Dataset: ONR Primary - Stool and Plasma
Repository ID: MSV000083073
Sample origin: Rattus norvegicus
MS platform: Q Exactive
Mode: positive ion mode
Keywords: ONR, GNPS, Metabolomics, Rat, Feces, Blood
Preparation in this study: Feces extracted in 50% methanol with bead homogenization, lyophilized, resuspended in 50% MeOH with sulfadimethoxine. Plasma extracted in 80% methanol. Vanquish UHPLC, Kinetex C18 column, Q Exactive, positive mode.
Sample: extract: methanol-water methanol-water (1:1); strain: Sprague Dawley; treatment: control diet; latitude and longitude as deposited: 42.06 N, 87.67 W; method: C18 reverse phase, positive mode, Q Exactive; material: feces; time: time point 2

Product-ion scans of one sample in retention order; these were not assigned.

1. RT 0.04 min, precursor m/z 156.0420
{72.938;434|74.097;181|90.948;210|108.958;49|113.964;665|115.964;66|130.063;148|131.974;356|133.974;45|156.042;1000}

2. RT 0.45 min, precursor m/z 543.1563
{69.008;40|112.006;46|119.087;41|159.028;1000|174.039;86|175.023;513|225.867;44|275.075;271|291.070;227|465.052;58}

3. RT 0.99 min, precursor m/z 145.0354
{84.960;135|97.008;76|102.971;35|118.065;107|122.019;1000|145.036;42}

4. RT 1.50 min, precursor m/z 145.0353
{84.960;129|97.008;74|102.971;45|121.966;31|122.019;1000|145.036;50}

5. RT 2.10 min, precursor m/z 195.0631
{58.066;329|60.959;49|77.889;54|107.050;57|116.968;148|135.044;1000|135.080;60|136.047;124|146.859;56|195.062;140}

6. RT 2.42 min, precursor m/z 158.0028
{55.935;173|78.998;87|88.969;74|97.008;472|106.992;385|115.965;81|125.003;1000|128.951;162|146.961;134|153.956;70}

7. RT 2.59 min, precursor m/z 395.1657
{72.081;139|86.097;70|120.080;57|139.862;54|181.033;70|194.115;327|237.121;1000|260.238;65|343.685;63|395.165;90}

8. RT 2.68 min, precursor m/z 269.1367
{105.071;63|111.990;59|173.096;78|211.006;85|229.016;118|247.026;1000|251.179;105|261.131;56|265.037;64|269.135;642}

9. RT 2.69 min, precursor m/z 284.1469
{60.045;50|63.057;56|80.111;65|93.071;74|147.117;69|157.102;67|266.175;388|284.147;1000}

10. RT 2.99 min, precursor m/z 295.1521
{81.070;60|95.086;74|105.071;68|131.086;74|149.095;73|171.117;69|185.133;72|187.112;81|249.163;78|295.152;1000}

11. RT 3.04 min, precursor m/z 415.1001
{70.066;68|72.081;57|86.097;168|161.165;54|183.904;45|401.235;49|415.100;1000}

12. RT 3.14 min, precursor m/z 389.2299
{70.066;71|86.097;107|137.056;54|209.045;65|389.231;1000}

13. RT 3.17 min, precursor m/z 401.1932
{68.092;27|86.097;29|275.137;38|291.868;37|383.076;36|401.192;1000}

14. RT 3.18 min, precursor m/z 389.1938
{50.904;31|99.055;49|118.069;105|163.996;47|325.401;44|389.190;1000}

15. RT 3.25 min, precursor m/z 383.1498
{104.962;211|215.180;852|237.162;144|255.171;162|283.167;709|319.132;252|337.145;829|365.142;379|365.190;198|383.151;1000}

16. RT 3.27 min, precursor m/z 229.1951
{70.066;134|81.070;129|95.086;155|105.070;141|109.102;155|147.117;194|159.117;174|173.133;191|183.118;132|229.194;1000}

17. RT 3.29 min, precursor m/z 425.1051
{200.059;100|236.059;147|254.070;973|272.080;130|343.133;175|361.143;1000|379.155;373|384.160;117}

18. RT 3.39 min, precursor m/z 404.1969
{79.008;34|86.097;37|148.073;217|191.106;33|202.084;1000|203.086;55|206.117;175|283.177;35|327.168;337|365.983;33}

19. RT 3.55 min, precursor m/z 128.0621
{55.055;128|67.055;84|71.050;61|81.070;117|82.066;227|83.050;68|110.024;98|122.020;61|128.062;1000}

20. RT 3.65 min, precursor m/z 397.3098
{95.086;159|107.086;213|109.101;355|119.086;142|133.101;156|145.101;142|147.117;172|173.132;141|379.301;392|397.307;1000}

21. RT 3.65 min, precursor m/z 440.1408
{281.227;77|299.239;128|309.175;84|335.153;202|353.119;77|353.163;1000|354.165;81|373.136;199|391.147;217|417.126;252}

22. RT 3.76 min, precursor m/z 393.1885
{109.102;40|119.086;40|133.100;31|145.101;53|159.117;48|217.923;31|357.241;42|375.172;61|375.214;43|393.185;1000}

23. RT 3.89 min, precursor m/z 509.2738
{144.081;283|168.102;158|180.102;1000|181.105;42|217.097;104|293.185;63|305.187;42}

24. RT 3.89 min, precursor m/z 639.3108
{140.068;101|212.065;580|224.066;854|307.980;73|345.155;1000|389.145;559|447.786;70|470.239;207|514.225;367|639.308;105}

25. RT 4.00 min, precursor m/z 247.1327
{99.044;502|101.060;209|159.117;355|173.132;228|185.096;292|187.112;788|201.127;630|201.164;284|229.122;1000|247.132;681}

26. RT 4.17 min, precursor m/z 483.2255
{152.070;133|164.071;161|166.086;111|180.102;388|194.081;68|287.138;183|331.165;207|359.160;1000|465.219;66|483.225;101}

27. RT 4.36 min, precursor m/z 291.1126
{162.063;30|289.097;1000|291.113;759}

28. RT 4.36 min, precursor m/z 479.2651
{148.074;235|165.102;73|175.085;54|202.084;1000|203.086;74|315.169;193|327.168;235|341.861;47|376.918;46|479.262;288}

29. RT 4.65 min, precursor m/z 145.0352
{84.960;122|97.008;77|102.971;41|121.966;86|122.019;1000|145.035;41}

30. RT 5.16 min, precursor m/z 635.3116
{180.102;127|224.059;221|242.070;101|331.134;143|349.143;1000|350.147;78|367.154;479|385.142;77|456.217;108|510.227;172}

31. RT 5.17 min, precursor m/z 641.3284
{212.066;346|224.066;1000|225.070;80|315.167;182|337.150;699|337.191;34|338.154;53|349.151;94|355.162;47}

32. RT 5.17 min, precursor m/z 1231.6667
{224.059;88|242.070;51|331.131;100|349.144;1000|350.147;92|367.154;515|368.158;42|385.144;97|456.216;96|510.226;102}

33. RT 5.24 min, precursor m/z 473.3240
{95.086;84|109.101;109|135.117;82|147.117;83|149.096;72|380.247;64|449.261;81|450.264;126|467.266;101|473.324;1000}

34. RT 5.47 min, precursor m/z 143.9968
{56.966;98|79.018;424|84.960;977|88.024;447|97.008;110|102.971;252|120.024;78|120.981;109|121.966;231|122.019;1000}

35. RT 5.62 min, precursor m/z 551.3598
{91.056;34|136.112;303|171.104;34|180.102;1000|259.180;155|305.187;46}

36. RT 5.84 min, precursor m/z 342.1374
{189.043;221|201.043;116|207.054;139|264.221;42|301.111;222|319.087;88|319.122;1000|320.124;105|337.133;365|342.138;64}

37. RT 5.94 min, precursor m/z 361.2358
{57.939;50|64.066;50|65.006;58|72.919;55|123.920;53|125.165;64|137.060;1000|209.239;56|313.183;66|361.234;160}

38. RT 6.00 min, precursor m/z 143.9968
{56.966;146|79.019;731|84.960;1000|88.024;660|97.029;79|102.971;238|120.981;148|121.966;333|122.019;851|134.012;92}

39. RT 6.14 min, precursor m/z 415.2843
{81.070;120|95.086;123|107.086;74|109.102;104|135.117;105|149.096;108|165.091;523|177.090;81|203.107;428|415.282;1000}

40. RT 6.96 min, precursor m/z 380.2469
{80.948;36|321.210;301|339.220;1000|340.224;96|357.175;92|357.231;393|358.232;56|375.187;64|375.242;60}

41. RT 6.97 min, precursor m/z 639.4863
{221.212;42|321.209;355|339.221;1000|340.222;82|357.231;823|358.237;46|375.244;162|380.247;61|393.194;103|639.483;47}

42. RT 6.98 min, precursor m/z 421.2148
{109.102;50|137.878;45|166.853;49|339.220;116|357.231;135|375.184;148|393.195;1000|394.202;76|411.205;47|416.212;100}

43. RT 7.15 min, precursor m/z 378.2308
{52.061;53|112.141;58|337.203;328|354.093;74|355.215;1000|356.220;114|373.227;291}

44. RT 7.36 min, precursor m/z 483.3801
{59.947;25|193.120;116|305.282;31|311.190;89|313.250;147|329.201;60|331.261;207|443.244;39|483.382;1000}

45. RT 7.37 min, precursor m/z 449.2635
{89.933;71|141.879;66|276.870;68|297.834;81|299.195;356|322.991;76|354.796;78|449.264;1000}

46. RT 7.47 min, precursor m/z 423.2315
{81.071;43|107.086;35|109.102;52|141.157;45|377.200;169|395.210;1000|396.214;121|400.215;44|413.223;49|418.226;131}

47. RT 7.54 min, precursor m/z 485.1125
{66.930;59|356.200;79|485.113;1000}

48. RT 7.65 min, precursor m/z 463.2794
{252.792;59|267.187;58|285.358;60|299.195;382|319.769;64|463.280;1000}

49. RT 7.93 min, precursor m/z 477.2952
{81.071;80|116.870;73|123.117;86|139.062;73|147.863;71|160.030;62|314.248;74|337.276;73|341.243;152|477.296;1000}

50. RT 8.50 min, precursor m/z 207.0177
{115.964;1000|116.972;45|133.975;514|148.087;44|156.991;71|165.113;81|165.991;47|184.001;162}

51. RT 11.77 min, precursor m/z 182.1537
{102.948;109|114.948;149|118.968;250|132.959;611|137.964;86|140.082;287|141.983;94|155.975;1000|177.956;526|182.154;208}
